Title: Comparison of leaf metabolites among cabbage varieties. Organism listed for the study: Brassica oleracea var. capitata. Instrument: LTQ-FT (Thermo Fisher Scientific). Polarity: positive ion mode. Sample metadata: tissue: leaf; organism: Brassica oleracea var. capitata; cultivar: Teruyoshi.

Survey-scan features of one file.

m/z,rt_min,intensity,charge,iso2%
1361.214,1.32,3.0e3,-,-
380.038,1.32,2.7e3,-,-
1114.523,1.32,2.5e3,-,-
1114.980,1.32,2.0e3,-,-
611.310,1.32,1.9e3,-,-
811.959,1.32,1.9e3,-,-
810.476,1.32,1.9e3,-,-
1119.657,1.32,1.7e3,-,-
236.184,1.35,3.3e4,-,-
380.032,1.38,1.2e4,-,-
265.949,1.45,2.7e3,-,-
267.945,1.45,2.3e3,-,-
236.184,1.48,2.0e4,-,-
818.896,1.48,3.8e3,-,-
541.281,1.48,3.1e3,-,-
1233.555,1.48,2.8e3,-,-
821.389,1.48,2.4e3,-,-
1123.052,1.48,2.4e3,-,-
613.275,1.48,2.2e3,-,-
1124.798,1.48,1.9e3,-,-
265.954,1.54,1.7e4,-,-
312.998,1.54,1.1e4,-,-
1102.561,1.54,2.2e3,-,-
376.038,1.56,4.2e4,-,-
235.179,1.59,3.0e4,-,-
1101.615,1.59,9.3e3,-,-
1127.692,1.59,3.3e3,-,-
811.841,1.59,1.6e3,-,-
312.991,1.59,1.5e3,-,-
223.533,1.62,3.2e3,-,-
821.892,1.62,3.1e3,-,-
1218.465,1.62,2.6e3,-,-
609.208,1.62,1.8e3,-,-
1122.542,1.62,1.7e3,-,-
1119.658,1.67,1.7e3,-,-
821.866,1.69,1.4e3,-,-
642.275,1.72,3.0e3,-,-
1114.970,1.72,1.4e3,-,-
311.001,1.75,3.2e4,-,-
1139.586,1.75,1.9e3,-,-
307.989,1.78,6.6e3,-,-
818.397,1.78,5.4e3,-,-
1123.796,1.78,2.9e3,1,-
541.282,1.78,2.6e3,-,-
1115.026,1.78,2.6e3,-,-
607.241,1.78,1.5e3,-,-
1101.632,1.80,1.2e4,-,-
810.340,1.80,1.2e4,2,-
610.241,1.80,4.9e3,-,-
309.986,1.80,4.7e3,-,-
235.185,1.80,4.3e3,-,-
1217.517,1.80,4.2e3,-,-
609.220,1.80,4.2e3,-,-
1125.724,1.80,4.0e3,-,-
311.005,1.80,3.5e3,-,-
810.477,1.80,3.2e3,2,-
1102.772,1.80,3.1e3,-,-
829.392,1.80,2.7e3,-,-
309.001,1.83,6.0e3,-,-
223.534,1.83,2.8e3,-,-
1123.052,1.83,2.7e3,-,-
1253.539,1.88,2.7e3,-,-
818.873,1.88,2.7e3,-,-
609.269,1.93,3.7e4,-,-
267.951,1.93,3.2e4,-,-
540.612,1.93,1.9e4,3,-
380.032,1.93,1.6e4,-,-
811.440,1.93,9.8e3,-,-
313.992,1.93,6.5e3,-,-
1126.045,1.93,5.2e3,-,-
608.266,1.93,5.1e3,-,-
819.399,1.93,3.7e3,-,-
1233.550,1.93,3.0e3,-,-
1218.481,1.93,2.9e3,-,-
377.034,1.93,1.8e3,-,-
625.256,1.93,1.6e3,-,-
312.006,1.93,1.5e3,-,-
1337.879,1.99,3.2e3,-,-
843.437,1.99,2.5e3,-,-
311.995,2.02,3.9e4,1,-
235.168,2.02,1.7e3,-,-
378.035,2.04,3.4e4,-,-
380.032,2.07,1.2e4,-,-
829.390,2.12,3.5e3,-,-
984.314,2.12,2.6e3,-,-
308.976,2.17,2.0e3,-,-
307.989,2.23,3.6e3,-,-
821.865,2.23,1.9e3,-,-
610.319,2.23,1.6e3,-,-
986.307,2.26,3.1e3,-,-
1125.725,2.33,4.8e3,-,-
1103.624,2.33,2.4e3,-,-
609.325,2.33,2.0e3,-,-
312.992,2.33,1.8e3,-,-
311.001,2.36,2.3e4,-,-
312.998,2.36,8.5e3,-,-
1101.616,2.39,9.3e3,-,-
1127.692,2.39,2.7e3,-,-
307.989,2.44,8.0e3,-,-
313.992,2.44,6.3e3,-,-
1102.808,2.44,3.1e3,-,-
561.818,2.47,5.1e3,-,-
1123.795,2.57,2.6e3,-,-
223.530,2.57,2.3e3,-,-
984.313,2.62,3.8e3,-,-
1126.547,2.62,3.7e3,-,-
1123.506,2.62,2.0e3,-,-
236.184,2.65,3.6e4,-,-
267.951,2.65,2.6e4,-,-
1102.560,2.65,2.3e3,-,-
810.939,2.68,2.2e4,-,-
269.948,2.68,7.5e3,-,-
812.923,2.68,3.0e3,-,-
611.267,2.68,2.6e3,-,-
609.206,2.68,2.4e3,-,-
810.303,2.68,2.3e3,-,-
378.028,2.71,2.3e3,-,-
310.006,2.76,3.1e3,-,-
1115.525,2.80,3.3e3,-,-
608.274,2.85,7.7e3,-,-
308.977,2.85,5.4e3,-,-
812.404,2.85,5.3e3,-,-
1080.222,2.85,5.3e3,-,-
812.380,2.85,2.7e3,-,-
265.952,2.88,7.1e3,-,-
265.956,2.88,6.1e3,-,-
1220.567,2.88,6.1e3,-,-
821.390,2.88,3.5e3,2,-
1139.576,2.88,2.8e3,-,-
1101.631,2.91,2.1e4,1,-
1123.719,2.91,1.9e4,-,-
269.948,2.91,1.2e4,-,-
579.271,2.91,1.1e4,-,-
1080.889,2.91,1.0e4,-,-
810.476,2.91,7.2e3,2,-
1125.613,2.91,5.5e3,-,-
1337.876,2.91,4.9e3,-,-
1118.652,2.91,4.6e3,-,-
1361.215,2.91,4.5e3,-,-
625.276,2.93,3.7e4,1,-
1360.763,2.93,3.4e4,2,-
312.998,2.93,2.8e4,-,-
1119.727,2.93,2.7e4,1,-
1114.554,2.93,2.4e4,1,-
834.409,2.93,2.3e4,2,-
380.032,2.93,2.2e4,-,-
641.271,2.93,2.0e4,-,-
309.986,2.93,1.2e4,-,-
1116.058,2.93,1.1e4,-,-
1495.760,2.93,1.0e4,-,-
1114.523,2.93,9.9e3,-,-
818.397,2.93,9.5e3,2,-
1101.557,2.93,8.8e3,1,-
657.266,2.93,8.8e3,-,-
570.827,2.93,8.6e3,-,-
1081.222,2.93,7.9e3,-,-
265.948,2.93,7.5e3,-,-
818.369,2.93,7.4e3,2,-
1101.770,2.93,6.7e3,1,-
1218.483,2.93,5.8e3,-,-
811.941,2.93,5.8e3,-,-
1233.549,2.93,5.4e3,-,-
267.945,2.93,5.3e3,-,-
378.028,2.93,5.0e3,-,-
1114.989,2.93,4.9e3,-,-
1218.522,2.93,3.9e3,-,-
1361.332,2.93,3.8e3,-,-
1217.643,2.93,3.8e3,-,-
280.006,2.93,3.6e3,-,-
1125.760,2.93,3.5e3,-,-
235.179,2.96,3.7e4,-,-
235.176,2.96,2.8e4,-,-
311.992,2.96,1.7e4,-,-
1080.555,2.96,1.1e4,-,-
376.029,2.96,9.6e3,-,-
223.534,2.96,6.6e3,-,-
223.537,2.96,4.7e3,-,-
1123.054,3.05,4.3e3,-,-
611.310,3.08,3.0e3,-,-
821.362,3.08,2.8e3,-,-
810.285,3.08,2.6e3,-,-
267.951,3.10,4.1e4,-,-
269.948,3.10,7.6e3,-,-
1123.795,3.10,3.6e3,-,-
1115.523,3.10,3.3e3,-,-
625.251,3.10,3.1e3,-,-
1103.641,3.10,2.7e3,-,-
811.901,3.13,1.4e4,-,-
612.290,3.13,1.2e4,-,-
307.989,3.13,7.9e3,-,-
829.391,3.13,6.1e3,-,-
812.924,3.13,5.6e3,-,-
308.998,3.13,4.9e3,-,-
381.036,3.13,4.7e3,-,-
1280.552,3.13,4.3e3,-,-
267.951,3.15,2.7e4,-,-
611.300,3.15,4.7e3,-,-
309.986,3.15,4.3e3,-,-
307.975,3.15,3.4e3,-,-
380.038,3.15,3.0e3,-,-
